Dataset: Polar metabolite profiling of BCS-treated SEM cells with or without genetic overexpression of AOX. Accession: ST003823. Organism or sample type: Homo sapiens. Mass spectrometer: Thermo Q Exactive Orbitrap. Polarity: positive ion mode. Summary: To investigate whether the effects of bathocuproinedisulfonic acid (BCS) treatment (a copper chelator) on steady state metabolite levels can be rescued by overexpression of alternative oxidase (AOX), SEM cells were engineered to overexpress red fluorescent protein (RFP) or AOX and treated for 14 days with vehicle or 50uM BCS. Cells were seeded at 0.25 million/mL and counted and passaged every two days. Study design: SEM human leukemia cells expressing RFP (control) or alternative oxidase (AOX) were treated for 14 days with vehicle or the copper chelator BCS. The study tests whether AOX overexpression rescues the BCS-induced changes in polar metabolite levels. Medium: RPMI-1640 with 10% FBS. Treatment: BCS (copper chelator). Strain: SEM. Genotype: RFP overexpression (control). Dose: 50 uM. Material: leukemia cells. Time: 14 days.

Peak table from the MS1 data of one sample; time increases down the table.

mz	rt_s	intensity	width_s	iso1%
370.329	28	3.7e4	11	-
237.195	43	5.1e5	56	15
250.050	59	4.3e4	73	-
182.190	62	2.5e5	43	-
199.216	68	5.8e4	34	-
183.193	68	3.7e4	43	-
211.180	82	5.0e4	52	-
179.125	93	1.9e5	68	-
385.271	104	5.1e5	8	-
884.535	104	3.1e5	8	-
909.539	104	2.4e5	6	-
339.287	104	2.1e5	6	-
387.288	104	1.9e5	6	-
243.054	104	1.6e5	8	-
860.533	104	1.1e5	8	-
814.552	105	5.5e5	7	49
885.539	105	4.2e5	7	83
603.532	105	3.9e5	6	45
280.262	105	2.6e5	9	-
100.509	105	2.5e5	6	-
816.567	105	2.3e5	6	-
599.501	105	1.7e5	7	-
575.499	105	1.2e5	6	-
100.507	105	9.6e4	4	-
371.313	107	4.7e5	10	-
869.363	107	4.5e5	6	-
86.950	107	4.4e5	9	-
646.251	107	3.9e5	6	-
637.300	107	3.8e5	6	-
436.340	107	3.8e5	9	-
610.178	107	3.3e5	9	60
87.839	107	3.0e5	7	-
688.258	107	2.9e5	7	-
83.616	107	2.3e5	6	-
87.622	108	5.3e5	6	-
90.177	108	5.2e5	9	-
89.952	108	5.1e5	10	-
722.505	108	4.4e5	7	-
692.287	108	3.1e5	6	-
429.287	108	3.1e5	13	-
884.606	108	2.8e5	9	-
92.731	108	2.4e5	9	-
80.502	108	2.3e5	9	-
85.505	108	2.2e5	9	-
82.727	108	2.2e5	10	-
89.617	108	2.1e5	6	-
774.533	108	2.1e5	6	-
462.965	109	5.6e5	7	-
87.062	109	4.5e5	9	-
84.395	109	4.4e5	9	-
700.565	109	4.4e5	15	-
85.393	109	4.3e5	9	-
882.595	109	4.2e5	12	-
820.578	109	4.0e5	12	-
82.951	109	3.9e5	7	-
758.212	109	3.8e5	18	-
87.174	109	3.8e5	7	-
760.211	109	3.7e5	9	-
820.613	109	3.6e5	13	-
89.840	109	2.8e5	16	-
167.033	109	1.8e5	12	-
83.728	109	1.8e5	7	-
449.147	111	5.4e5	4	-
742.568	111	5.2e5	10	-
864.635	111	4.7e5	9	-
778.529	111	4.7e5	12	56
87.734	111	4.4e5	9	-
392.252	111	4.0e5	7	-
84.618	111	3.9e5	13	-
818.597	111	3.7e5	6	-
764.550	111	3.5e5	10	-
759.212	111	3.4e5	13	-
692.515	111	3.4e5	10	-
84.731	111	3.2e5	15	-
728.551	111	3.1e5	15	-
92.956	111	3.1e5	9	-
691.538	111	3.0e5	6	-
88.288	111	2.5e5	6	-
83.616	111	2.5e5	9	-
92.508	111	2.5e5	6	-
85.398	111	2.4e5	7	-
890.651	111	2.3e5	16	-
85.174	111	2.2e5	10	-
71.085	111	2.1e5	7	-
86.727	111	2.1e5	7	-
83.062	111	1.9e5	7	-
85.841	111	1.7e5	6	-
678.498	112	5.2e5	12	-
87.397	112	4.8e5	13	-
822.629	112	4.7e5	12	-
870.985	112	4.7e5	9	-
444.377	112	4.5e5	12	-
449.347	112	4.4e5	9	-
378.966	112	4.0e5	9	-
313.320	112	3.9e5	9	-
81.617	112	3.7e5	13	-
728.516	112	3.6e5	10	-
438.376	112	3.6e5	10	-
505.410	112	3.5e5	7	-
98.984	112	3.0e5	10	-
92.732	112	2.7e5	6	-
208.169	112	2.5e5	9	-
90.289	112	1.9e5	7	-
81.729	112	1.6e5	10	-
776.570	114	4.9e5	7	-
368.262	114	4.7e5	9	-
463.362	114	4.0e5	10	-
150.026	114	3.5e5	13	-
305.246	114	3.4e5	10	-
331.001	114	3.3e5	19	-
82.951	114	3.3e5	12	-
84.283	114	3.0e5	12	-
648.624	114	2.7e5	28	-
415.209	114	1.9e5	7	-
321.241	115	5.2e5	9	-
729.584	115	5.0e5	7	-
277.200	115	4.6e5	9	-
840.632	115	4.6e5	15	-
299.160	115	3.3e5	7	-
308.278	115	3.2e5	10	-
721.585	115	3.1e5	18	-
281.173	115	3.1e5	13	-
530.286	115	2.9e5	7	-
221.116	115	2.4e5	7	-
293.174	115	2.2e5	20	-
253.179	115	1.7e5	22	-
811.660	117	5.3e5	10	-
387.191	117	4.9e5	9	-
354.246	117	4.3e5	7	-
78.285	117	4.3e5	7	-
294.226	117	3.9e5	7	-
319.225	117	3.8e5	10	-
306.124	117	3.7e5	10	-
267.194	117	3.5e5	10	-
549.977	117	3.2e5	7	-
277.236	117	3.2e5	9	-
255.122	117	3.1e5	9	-
972.724	117	2.8e5	16	-
303.230	117	2.8e5	7	-
78.779	117	2.2e5	6	-
260.164	118	5.5e5	9	-
278.093	118	5.4e5	10	-
816.637	118	5.0e5	16	-
256.226	118	4.5e5	13	-
402.189	118	4.0e5	10	-
265.179	118	4.0e5	12	-
359.147	118	3.6e5	9	-
233.174	118	3.2e5	7	-
78.173	118	2.7e5	15	-
424.025	118	2.6e5	10	-
316.210	118	1.9e5	12	-
255.158	120	4.5e5	7	-
235.153	120	4.4e5	9	-
290.170	120	4.0e5	7	-
225.195	120	3.6e5	9	-
195.137	120	3.4e5	15	-
181.122	120	3.3e5	13	-
310.221	120	3.3e5	6	-
315.226	120	3.2e5	12	-
256.154	120	3.1e5	12	-
213.148	120	2.6e5	9	-
123.116	120	2.0e5	21	-
133.101	120	1.6e5	16	-
117.091	121	4.8e5	7	-
101.059	121	4.2e5	16	-
167.106	121	3.5e5	10	-
272.185	121	3.0e5	10	-
300.215	121	2.1e5	10	-
536.164	121	2.1e5	13	-
508.374	121	1.7e5	9	-
135.116	121	1.7e5	18	-
169.122	121	1.7e5	18	-
202.143	121	1.6e5	7	-
151.111	121	1.6e5	21	-
241.143	121	1.4e5	24	-
207.158	123	5.0e5	7	-
326.252	123	4.5e5	9	-
286.248	123	3.7e5	9	-
487.097	123	3.7e5	10	-
330.335	123	3.4e5	12	-
173.080	123	3.2e5	19	-
273.253	123	3.2e5	9	-
153.090	123	3.0e5	15	-
221.138	123	2.8e5	7	-
225.148	123	2.8e5	10	-
517.329	123	2.7e5	6	-
234.133	123	2.7e5	21	-
113.059	123	2.6e5	6	-
464.280	123	2.6e5	6	-
397.303	123	2.5e5	9	-
115.075	123	2.4e5	21	-
171.101	123	2.2e5	7	-
161.164	123	2.1e5	100	-
502.291	123	2.1e5	7	-
482.322	123	2.1e5	9	-
532.438	123	1.8e5	119	-
197.153	123	1.8e5	7	-
237.148	123	1.4e5	6	-
175.132	123	1.4e5	12	-
312.237	124	3.5e5	7	-
